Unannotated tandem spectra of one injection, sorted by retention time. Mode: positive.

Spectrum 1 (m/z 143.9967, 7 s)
84.960 100
122.019 16
102.970 16
120.024 15
120.981 5
102.948 4
97.008 4

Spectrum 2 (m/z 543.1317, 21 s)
159.028 100
275.074 22
291.072 13

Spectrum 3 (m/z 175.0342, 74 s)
146.060 100
175.034 20
147.063 19
151.938 10

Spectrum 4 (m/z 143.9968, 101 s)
84.960 100
102.970 18
122.019 16
120.024 14
120.981 5
97.008 5

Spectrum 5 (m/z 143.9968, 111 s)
84.960 100
102.970 20
122.019 16
120.024 16
120.981 7
97.008 4

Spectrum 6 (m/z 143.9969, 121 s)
84.960 100
120.024 19
122.019 16
102.970 16
120.980 7
97.008 4

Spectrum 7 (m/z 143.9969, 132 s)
84.960 100
120.024 23
122.019 20
102.970 15
97.007 7
120.981 4

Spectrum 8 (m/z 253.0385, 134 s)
253.038 100
235.027 40
185.111 5
78.995 5
56.961 5

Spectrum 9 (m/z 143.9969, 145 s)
84.960 100
122.019 26
120.023 19
102.970 18
97.008 6
120.981 5

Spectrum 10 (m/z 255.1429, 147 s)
255.143 100
232.927 23
195.110 19
84.960 10
250.938 9
214.916 6
83.022 5
246.873 5
177.937 5

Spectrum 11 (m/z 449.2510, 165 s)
449.251 100
431.241 12
86.096 4
253.376 3
91.592 2
54.131 2
62.413 2
91.851 2
111.718 2
53.505 2

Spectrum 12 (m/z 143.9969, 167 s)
84.960 100
122.019 26
120.024 26
102.970 15
97.008 10
120.981 7
86.097 5

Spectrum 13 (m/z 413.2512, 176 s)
413.251 100
130.050 6
147.904 6
315.242 6
61.895 5

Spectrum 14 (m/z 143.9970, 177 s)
84.960 100
122.019 28
120.024 25
102.970 17
97.008 9
129.070 7
120.981 5

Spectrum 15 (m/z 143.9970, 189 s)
84.960 100
122.019 32
120.024 26
102.970 17
97.007 12
120.981 7
121.966 7
117.070 6

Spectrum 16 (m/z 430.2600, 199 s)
389.230 100
371.220 17
390.233 15

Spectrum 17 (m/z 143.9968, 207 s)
84.960 100
122.019 39
120.024 37
102.970 22
97.008 12
79.018 9
121.966 8
60.958 6

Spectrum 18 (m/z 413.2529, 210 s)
413.251 100
373.237 23
197.026 6
298.672 5
93.973 4

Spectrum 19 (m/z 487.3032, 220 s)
487.301 100
441.216 14
452.033 8
254.795 7
287.906 7
62.913 7
148.190 6
79.960 6
60.074 5

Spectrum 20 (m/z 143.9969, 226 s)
84.960 100
122.019 44
120.023 25
102.970 18
121.966 10
97.008 8
60.958 7
79.018 6

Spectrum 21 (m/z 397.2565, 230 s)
397.256 100
272.128 30
273.133 2
141.007 2
126.091 2

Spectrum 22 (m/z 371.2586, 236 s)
353.248 100
371.261 71
335.237 18
145.101 15
354.251 14
95.086 14
211.149 13
157.101 12
159.117 12
107.086 11
81.070 11
175.112 11
93.070 6
121.101 6

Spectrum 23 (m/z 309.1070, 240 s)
309.107 100
159.039 20
214.778 3
290.209 3
271.931 2
169.912 2
209.936 2
255.317 2

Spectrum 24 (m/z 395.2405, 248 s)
395.244 100
377.233 10
377.282 9
371.976 6

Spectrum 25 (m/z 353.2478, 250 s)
211.149 100
335.237 58
307.243 55
243.139 51
147.117 49
225.165 45
157.102 44
159.117 43
197.132 41
145.101 37
119.086 35
213.165 35
95.086 33
253.158 33

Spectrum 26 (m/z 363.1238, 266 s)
363.123 100
283.130 21
261.148 10
259.219 3
121.023 3
90.119 3
198.161 2
87.019 2
102.091 2
207.058 2
170.069 2

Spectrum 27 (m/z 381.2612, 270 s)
381.260 100
173.133 7
95.085 6
81.070 5
137.108 4
51.007 3

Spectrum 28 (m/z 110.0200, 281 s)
87.004 100
67.055 17
77.999 10
96.009 8
81.070 5

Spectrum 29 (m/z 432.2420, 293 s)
427.236 100
409.226 59
391.216 18
428.240 12
410.229 11
373.206 10

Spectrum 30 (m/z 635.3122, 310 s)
349.143 100
367.153 27
224.059 21
331.131 14
510.227 11
456.217 10
350.147 10
242.070 8
180.102 8

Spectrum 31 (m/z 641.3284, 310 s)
224.066 100
337.149 67
212.066 30
315.168 16
225.069 4

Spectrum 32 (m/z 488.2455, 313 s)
411.198 100
447.219 79
429.207 59
302.183 9
365.997 9
448.224 8
386.945 8
162.794 7
186.941 7
61.019 7
55.069 5

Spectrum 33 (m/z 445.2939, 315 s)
445.293 100
427.191 10
303.981 6
98.035 5

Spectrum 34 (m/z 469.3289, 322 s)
469.332 100
411.196 10
429.208 4
140.066 3
395.718 3
298.922 3

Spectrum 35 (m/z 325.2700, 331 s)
325.274 100
147.117 30
145.102 10
97.091 6
77.017 5

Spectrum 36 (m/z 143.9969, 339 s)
121.966 100
84.960 50
79.018 28
122.019 24
62.930 17
103.955 11
88.023 11
102.970 11
120.965 9
120.024 9
70.013 7
60.958 7

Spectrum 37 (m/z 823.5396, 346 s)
449.257 100
431.246 72
413.236 41
467.267 8
450.257 8
395.226 5
478.761 5
432.250 5
553.927 4
242.815 4
427.272 4

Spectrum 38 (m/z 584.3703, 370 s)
520.372 100
584.369 35
476.347 11
342.206 7
338.208 7
95.027 6
85.874 6
111.862 6
57.024 5

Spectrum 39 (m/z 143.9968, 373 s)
121.966 100
84.960 42
79.018 37
88.023 19
62.929 18
122.019 17
103.955 13
120.965 12
60.958 10
70.013 8
120.023 7
102.970 6

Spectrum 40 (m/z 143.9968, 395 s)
121.966 100
79.018 68
84.960 57
88.023 33
62.929 19
70.013 19
122.020 16
103.956 15
120.965 14
60.958 11
102.971 10
56.965 10

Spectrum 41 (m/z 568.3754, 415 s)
568.376 100
524.349 19
257.130 16
550.368 6
371.941 3
550.937 3
344.035 3
529.875 3
270.062 3
101.073 2
59.038 2

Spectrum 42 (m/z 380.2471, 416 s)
339.221 100
357.232 50
321.210 49
123.044 16
340.223 12
361.275 8
358.237 6

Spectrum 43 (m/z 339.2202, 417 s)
339.222 100
321.210 69
51.056 4

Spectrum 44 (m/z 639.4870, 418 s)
339.221 100
357.230 56
321.208 39
340.225 6
505.437 5
368.994 4

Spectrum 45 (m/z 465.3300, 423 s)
465.334 100
294.317 41
126.022 24
312.326 24
413.773 7
246.128 6
357.033 6
75.052 5
80.948 5

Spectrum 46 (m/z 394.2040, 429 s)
123.044 100
371.187 37
375.289 29
376.292 17
353.178 11
124.047 9
95.085 4

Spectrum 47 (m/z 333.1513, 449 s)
333.151 100
331.136 10
72.937 10
245.123 6
80.948 6
61.968 5
292.000 5
52.977 3

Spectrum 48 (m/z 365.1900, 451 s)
301.146 100
319.156 67
281.120 26
299.130 14
283.135 9
279.105 9
183.052 6
342.791 6
55.960 6

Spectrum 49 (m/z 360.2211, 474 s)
319.194 100
337.204 83
320.199 12
338.208 6

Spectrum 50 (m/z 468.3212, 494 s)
468.321 100
319.260 22
172.050 10
213.088 3
173.058 2
195.849 2
151.161 2
60.912 2

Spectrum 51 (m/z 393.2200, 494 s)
329.177 100
347.188 33
311.166 21
309.151 19
327.162 13
307.135 11
330.181 11

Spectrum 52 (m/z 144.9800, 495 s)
121.966 100
62.930 18
103.956 13
144.982 5

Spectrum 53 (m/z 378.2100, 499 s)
337.182 100
355.193 51
335.167 38
356.197 10
338.185 10
333.151 10

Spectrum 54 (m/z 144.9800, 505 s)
121.966 100
62.929 20
103.956 11
144.982 5

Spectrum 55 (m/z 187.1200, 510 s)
187.123 100
122.965 27
88.022 21
145.981 8
116.107 6
59.030 3

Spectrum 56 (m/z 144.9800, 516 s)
121.966 100
62.929 19
103.956 13
144.982 4

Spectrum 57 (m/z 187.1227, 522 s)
187.123 100
122.965 23
88.022 20
83.086 3
145.979 3
173.133 3
50.957 2

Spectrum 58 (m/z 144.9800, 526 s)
121.966 100
62.929 17
103.956 12

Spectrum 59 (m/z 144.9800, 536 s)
121.966 100
62.929 20
103.956 13
144.982 4

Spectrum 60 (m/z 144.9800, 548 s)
121.966 100
62.929 19
103.955 12
120.965 4

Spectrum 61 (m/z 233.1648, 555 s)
233.166 100
174.128 41
148.112 29
53.940 6

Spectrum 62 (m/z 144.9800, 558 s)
121.966 100
62.929 19
103.956 11

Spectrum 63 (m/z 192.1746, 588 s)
192.175 100
134.096 5
90.922 2

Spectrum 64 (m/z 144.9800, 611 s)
121.966 100
62.929 23
103.956 14

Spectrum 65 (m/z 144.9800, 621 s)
121.966 100
62.929 19
103.955 13

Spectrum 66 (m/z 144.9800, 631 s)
121.966 100
62.929 17
103.956 15
120.965 7
144.982 5

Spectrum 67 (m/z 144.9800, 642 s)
121.966 100
62.929 20
103.956 13
120.965 5

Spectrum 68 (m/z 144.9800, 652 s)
121.966 100
62.930 20
103.956 13
144.983 4

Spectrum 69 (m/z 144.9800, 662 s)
121.966 100
62.929 17
103.956 14

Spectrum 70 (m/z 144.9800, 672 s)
121.966 100
62.929 19
103.956 14

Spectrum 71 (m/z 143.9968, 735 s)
84.960 100
122.019 45
121.966 31
120.024 25
102.970 18
97.008 11
120.965 7
62.929 6
120.981 6
102.948 4

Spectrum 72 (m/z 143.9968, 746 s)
84.960 100
122.019 21
102.970 17
120.024 15
121.966 7
120.981 6
97.007 5
102.948 5

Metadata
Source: Rattus
Mass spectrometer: Q Exactive
Preparation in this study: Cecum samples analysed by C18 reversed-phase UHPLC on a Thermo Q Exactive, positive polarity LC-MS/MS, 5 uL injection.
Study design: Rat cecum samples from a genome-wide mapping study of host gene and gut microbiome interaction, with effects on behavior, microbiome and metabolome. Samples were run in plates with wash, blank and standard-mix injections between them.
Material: cecum
Method: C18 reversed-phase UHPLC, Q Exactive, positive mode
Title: SEED - Rat Cecum
